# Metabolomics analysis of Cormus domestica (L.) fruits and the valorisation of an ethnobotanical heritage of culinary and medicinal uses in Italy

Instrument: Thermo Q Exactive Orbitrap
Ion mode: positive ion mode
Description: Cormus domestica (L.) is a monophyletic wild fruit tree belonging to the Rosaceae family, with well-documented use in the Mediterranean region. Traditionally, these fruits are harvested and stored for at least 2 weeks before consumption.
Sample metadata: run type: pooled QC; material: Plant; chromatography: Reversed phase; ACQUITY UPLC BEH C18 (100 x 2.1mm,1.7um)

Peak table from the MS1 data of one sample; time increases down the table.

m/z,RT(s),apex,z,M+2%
131.070,31,4.7e6,-,-
162.076,31,4.3e6,-,-
173.081,31,3.1e6,-,-
274.092,31,2.8e6,-,-
125.060,31,2.5e6,-,-
387.147,31,2.2e6,-,-
309.094,31,1.7e6,-,-
138.091,31,1.6e6,-,-
146.045,31,1.5e6,-,-
689.210,31,1.4e6,-,-
527.158,32,9.1e6,1,-
101.023,32,8.3e6,-,-
171.065,32,3.9e6,-,-
522.202,32,3.8e6,-,-
110.032,32,3.6e6,-,-
121.065,32,2.9e6,-,-
71.013,32,2.5e6,-,-
707.221,32,1.9e6,-,-
155.034,32,1.8e6,-,-
253.091,32,1.5e6,-,-
149.081,32,1.2e6,-,-
175.060,32,1.0e7,-,-
125.023,32,6.8e6,-,-
207.086,32,3.5e6,-,-
131.034,32,3.4e6,-,-
143.070,32,3.1e6,-,-
191.091,32,2.5e6,-,-
141.018,32,2.3e6,-,-
290.075,32,2.1e6,-,-
149.044,32,2.0e6,-,-
195.086,32,1.8e6,-,-
119.034,32,1.6e6,-,-
200.055,32,1.2e6,-,-
211.144,32,1.2e6,-,-
177.039,32,1.0e6,-,-
119.070,32,5.3e6,-,-
137.081,32,4.1e6,-,-
212.112,32,2.7e6,-,-
343.123,32,1.6e6,-,-
411.147,32,1.2e6,-,-
388.181,33,3.4e6,-,-
148.042,33,1.7e6,-,-
395.079,33,1.5e6,-,-
192.050,33,1.3e6,-,-
85.065,33,1.2e6,-,-
117.023,33,1.6e6,-,-
344.155,33,1.6e6,-,-
196.081,33,1.2e6,-,-
233.063,33,7.1e6,-,-
127.044,33,2.0e6,-,-
368.003,33,1.7e6,-,-
245.128,33,1.5e6,-,-
256.102,33,1.5e6,-,-
321.079,34,5.5e6,-,-
256.139,34,1.8e6,-,-
330.139,34,3.3e6,-,-
316.124,34,2.3e6,-,-
172.984,34,2.0e6,-,-
187.057,34,2.0e6,-,-
492.192,34,1.5e6,-,-
340.124,34,1.3e6,-,-
345.079,34,1.0e6,-,-
135.029,34,3.9e6,-,-
335.095,34,2.9e6,-,-
176.128,34,1.6e6,-,-
240.107,35,2.3e6,-,-
300.129,35,1.1e6,-,-
99.007,35,1.0e6,-,-
254.159,35,9.2e6,1,-
152.055,35,4.3e6,-,-
240.144,35,2.6e6,-,-
293.008,35,2.3e6,-,-
219.085,35,2.0e6,-,-
177.023,35,1.5e6,-,-
312.967,35,1.4e6,-,-
244.034,35,1.2e6,-,-
330.963,35,1.1e6,-,-
183.005,35,1.0e6,-,-
324.969,35,1.0e6,-,-
210.097,35,9.9e6,-,-
238.092,35,3.2e6,-,-
268.139,35,2.1e6,-,-
306.997,35,1.8e6,-,-
277.972,35,1.1e6,-,-
143.034,36,9.9e6,-,-
245.063,36,4.7e6,-,-
321.962,36,4.1e6,-,-
154.002,36,3.0e6,-,-
107.070,36,2.5e6,-,-
322.970,36,1.7e6,-,-
197.128,36,1.0e6,-,-
238.128,36,3.6e6,-,-
379.967,36,1.5e6,-,-
270.154,36,1.2e6,-,-
291.019,36,1.1e6,-,-
130.058,36,3.8e6,-,-
497.147,36,3.8e6,1,-
218.981,36,1.0e6,-,-
129.052,37,7.7e6,-,-
152.047,37,1.7e6,-,-
173.042,37,1.1e6,-,-
130.058,37,2.9e6,-,-
255.232,37,1.8e6,-,-
283.282,37,1.5e6,-,-
136.076,37,1.4e6,-,-
326.181,38,1.4e6,-,-
291.105,38,3.8e6,1,-
145.046,38,1.8e6,-,-
161.012,39,1.7e6,-,-
176.984,39,1.7e6,-,-
377.069,39,1.5e6,-,-
201.037,39,1.5e6,-,-
265.023,39,1.5e6,-,-
123.047,40,3.7e6,-,-
283.263,40,1.5e6,-,-
143.070,40,1.2e6,-,-
426.009,40,1.1e6,-,-
182.081,40,7.4e6,-,-
242.990,40,1.3e6,-,-
222.061,40,9.0e6,1,-
169.013,40,2.8e6,-,-
349.110,41,1.2e6,-,-
171.065,41,1.1e6,-,-
187.024,41,1.0e6,-,-
113.023,41,8.4e6,-,-
193.034,41,8.4e6,1,-
275.074,41,7.4e6,1,6
230.990,41,6.3e6,1,-
241.154,41,5.4e6,1,-
247.129,41,1.9e6,-,-
455.048,41,1.2e6,-,-
303.068,41,1.0e6,-,-
157.013,42,5.4e6,1,-
171.029,42,1.9e6,-,-
111.008,42,7.5e6,-,-
423.111,42,4.5e6,1,-
437.972,42,1.9e6,1,-
212.008,42,1.5e6,-,-
256.129,42,1.3e6,-,-
454.040,42,1.0e6,-,-
409.019,42,1.0e6,-,-
407.043,42,4.8e6,1,-
261.094,42,4.5e6,1,-
228.084,42,1.6e6,-,-
121.040,42,1.6e6,-,-
276.987,42,1.0e6,-,-
268.066,43,2.7e6,-,-
286.092,43,1.6e6,-,-
291.951,43,1.6e6,-,-
273.022,43,5.2e6,-,-
319.100,43,5.2e6,1,-
332.134,43,1.3e6,-,-
302.087,43,1.3e6,-,-
314.144,43,1.0e6,-,-
338.181,44,3.7e6,-,-
157.047,45,2.7e6,-,-
210.037,45,3.8e6,1,-
170.045,45,2.7e6,-,-
142.050,45,1.3e6,-,-
317.084,46,1.9e6,-,-
439.178,46,3.2e6,1,-
139.039,46,1.8e6,-,-
280.995,46,1.6e6,-,-
116.986,47,2.6e6,-,-
289.089,48,3.5e6,-,-
159.969,49,1.0e6,-,-
139.039,49,1.4e6,-,-
139.075,49,1.0e6,-,-
141.958,52,2.3e6,-,-
172.977,52,1.5e6,-,-
172.992,52,1.0e6,-,-
180.102,52,4.9e6,1,-
157.083,52,1.5e6,-,-
134.996,53,1.4e6,-,-
117.091,53,1.1e6,-,-
188.055,53,3.7e6,1,-
273.094,53,1.0e6,-,-
257.063,54,1.1e6,-,-
175.028,54,1.4e6,-,-
132.958,55,2.0e6,-,-
149.953,55,1.3e6,-,-
166.071,55,2.7e6,-,-
152.070,55,2.5e6,-,-
149.081,55,1.2e6,-,-
171.062,55,9.9e6,1,-
113.060,55,8.7e6,-,-
149.044,56,2.8e6,-,-
102.970,56,2.5e6,-,-
150.969,56,1.5e6,-,-
119.019,56,1.2e6,-,-
140.952,56,1.1e6,-,-
169.013,56,1.4e6,-,-
149.002,56,1.2e6,-,-
120.981,56,1.2e6,-,-
149.961,56,1.8e6,-,-
301.089,58,2.9e6,-,-
193.038,59,2.2e6,-,-
169.062,59,1.9e6,-,-
159.050,59,1.5e6,-,-
280.060,59,4.4e6,-,-
315.128,59,2.5e6,1,-
197.995,59,2.2e6,-,-
289.062,59,1.8e6,-,-
119.054,60,4.4e6,-,-
213.088,60,1.5e6,-,-
235.063,60,4.2e6,1,-
200.080,60,1.7e6,-,-
251.107,60,1.3e6,-,-
171.065,60,1.0e6,-,-
155.046,60,2.3e6,2,-
203.091,60,1.5e6,-,-
155.584,61,2.2e6,-,-
234.055,61,2.2e6,-,-
168.088,61,1.5e6,-,-
249.118,61,2.0e6,-,-
191.091,61,1.5e6,-,-
202.990,61,2.0e6,-,-
190.029,62,1.8e6,-,-
291.059,62,1.1e6,1,53
265.096,62,7.2e6,1,-
198.994,62,5.2e6,1,56
281.068,62,4.4e6,-,-
110.049,62,3.3e6,-,-
206.102,62,2.4e6,1,-
257.086,62,1.9e6,-,-
283.068,62,1.6e6,-,-
205.101,62,1.6e6,-,-
284.099,62,1.2e6,-,-
199.993,62,1.0e6,-,-
284.134,63,1.2e6,-,-
117.056,63,1.2e6,-,-
86.096,63,1.0e7,1,-
126.062,64,1.2e6,-,-
115.039,64,8.6e6,-,-
222.018,64,1.3e6,-,-
207.044,64,1.6e6,-,-
191.000,65,6.4e6,-,-
193.000,65,1.6e6,-,-
199.044,65,1.6e6,-,-
234.133,65,1.7e6,-,-
115.039,66,8.4e6,-,-
331.079,66,2.0e6,-,-
293.123,67,2.7e6,1,-
607.221,68,2.4e6,1,-
124.076,68,1.3e6,-,-
139.039,68,1.1e6,-,-
294.155,69,1.7e6,1,-
152.070,70,3.4e6,-,-
224.113,70,2.6e6,1,-
139.039,70,1.0e6,-,-
280.995,74,2.0e6,-,-
291.084,74,1.3e6,-,-
130.050,76,1.1e6,-,-
202.107,77,1.9e6,-,-
253.128,77,1.2e6,-,-
320.134,77,1.1e6,1,-
115.039,77,8.2e6,-,-
120.981,78,1.6e6,-,-
298.186,78,1.0e6,-,-
270.155,79,1.1e6,-,-
188.128,80,1.0e6,-,-
153.052,82,3.2e6,-,-
115.039,83,7.5e6,-,-
173.078,83,2.9e6,1,-
215.055,85,6.1e6,-,-
268.103,85,5.4e6,1,-
233.065,85,4.8e6,-,-
251.076,85,1.2e6,-,-
263.076,85,1.0e6,-,-
325.089,87,5.2e6,1,-
102.970,89,3.3e6,-,-
120.981,91,1.8e6,-,-
265.023,91,1.7e6,-,-
323.074,92,1.2e6,1,-
139.039,92,2.0e6,-,-
120.981,93,1.6e6,-,-
231.084,94,5.9e6,1,-
185.078,95,2.9e6,-,-
87.080,97,2.6e6,-,-
120.981,98,1.7e6,-,-
172.992,98,1.6e6,-,-
201.109,99,1.9e6,-,-
121.007,101,1.1e6,-,-
149.961,101,2.9e6,-,-
150.969,103,3.0e6,-,-
262.165,103,1.0e6,-,-
177.956,103,1.0e6,-,-
120.981,104,1.7e6,-,-
206.045,104,1.9e6,-,-
159.013,105,3.6e6,-,-
161.969,105,1.3e6,-,-
184.985,105,1.2e6,-,-
120.981,105,1.8e6,-,-
245.099,106,1.1e6,-,-
244.202,107,1.8e6,1,-
141.054,107,1.3e6,-,-
120.981,108,1.8e6,-,-
144.997,109,1.5e6,-,-
317.121,110,1.2e6,1,-
120.981,112,1.8e6,-,-
183.063,113,7.6e6,1,-
125.060,113,2.3e6,-,-
111.023,113,1.6e6,-,-
120.981,113,1.8e6,-,-
143.070,114,1.1e6,-,-
245.136,114,1.5e6,-,-
136.112,115,3.7e6,1,-
329.120,119,1.5e6,-,-
120.981,120,1.8e6,-,-
225.073,120,1.3e6,-,-
138.091,121,7.0e6,1,-
185.078,126,1.9e6,-,-
120.981,126,1.8e6,-,-
120.981,129,1.9e6,-,-
102.970,129,3.9e6,-,-
141.959,131,4.2e6,-,-
159.969,131,1.8e6,-,-
113.964,131,1.7e6,-,-
121.966,131,1.2e6,-,-
120.981,131,2.0e6,-,-
187.008,132,1.2e6,-,-
134.060,132,1.2e6,-,-
172.977,132,2.2e6,-,-
155.034,133,1.1e6,-,-
148.976,133,1.0e6,-,-
289.126,134,1.2e6,-,-
130.965,134,1.0e6,-,-
311.074,139,3.6e6,1,-
127.075,139,1.1e6,-,-
149.002,140,2.0e6,-,-
289.092,140,1.1e6,1,-
102.970,142,3.3e6,-,-
120.981,146,1.5e6,-,-
89.023,148,1.1e6,-,-
339.105,148,6.2e6,1,-
137.060,148,4.5e6,1,-
262.985,148,1.0e6,-,-
247.012,149,1.8e6,-,-
261.977,149,1.3e6,-,-
334.149,149,1.0e6,1,-
116.986,151,4.8e6,-,-
323.074,151,1.5e6,1,-
183.099,152,1.2e6,-,-
355.100,153,5.4e6,1,-
171.065,153,1.8e6,-,-
116.986,154,5.5e6,-,-
102.970,154,3.3e6,-,-
146.060,154,1.7e6,-,-
181.987,156,1.5e6,-,-
178.123,157,1.6e6,1,-
222.149,157,2.2e6,1,-
102.970,158,3.2e6,-,-
220.118,159,9.2e6,1,-
353.084,159,5.8e6,1,-
157.083,159,2.2e6,1,-
242.100,160,4.0e6,1,-
169.049,160,4.0e6,1,-
116.986,160,5.6e6,-,-
140.068,160,2.4e6,-,-
348.129,160,2.3e6,1,-
119.019,161,1.9e6,-,-
116.986,162,6.1e6,-,-
102.970,162,3.2e6,-,-
139.075,163,1.2e6,-,-
359.131,164,1.7e6,1,-
182.079,164,1.3e6,-,-
116.986,165,6.0e6,-,-
104.963,165,2.4e6,-,-
323.110,166,2.9e6,1,-
273.094,166,1.2e6,-,-
116.986,166,6.2e6,-,-
211.094,167,1.9e6,1,-
231.084,167,1.6e6,-,-
185.078,167,1.5e6,-,-
303.105,167,1.5e6,-,-
111.080,168,1.2e6,-,-
226.547,169,1.2e6,-,-
217.104,169,4.0e6,1,-
243.120,169,1.2e6,-,-
375.069,170,9.1e6,1,-
195.123,170,2.3e6,1,-
240.180,170,1.2e6,-,-
398.145,170,3.4e6,1,-
179.034,170,2.7e6,1,-
370.113,171,6.6e6,1,-
372.129,171,5.5e6,1,-
193.071,171,3.0e6,1,-
157.050,171,1.0e6,-,-
194.117,171,2.5e6,-,-
439.055,171,1.5e6,-,-
318.155,172,2.7e6,1,-
136.112,172,2.6e6,1,-
454.019,172,1.9e6,-,-
130.159,173,7.9e6,-,-
183.099,173,4.2e6,-,-
206.175,173,1.3e6,-,-
125.096,173,1.1e6,-,-
143.107,174,2.6e6,1,-
161.117,174,2.0e6,1,-
455.027,174,1.8e6,-,-
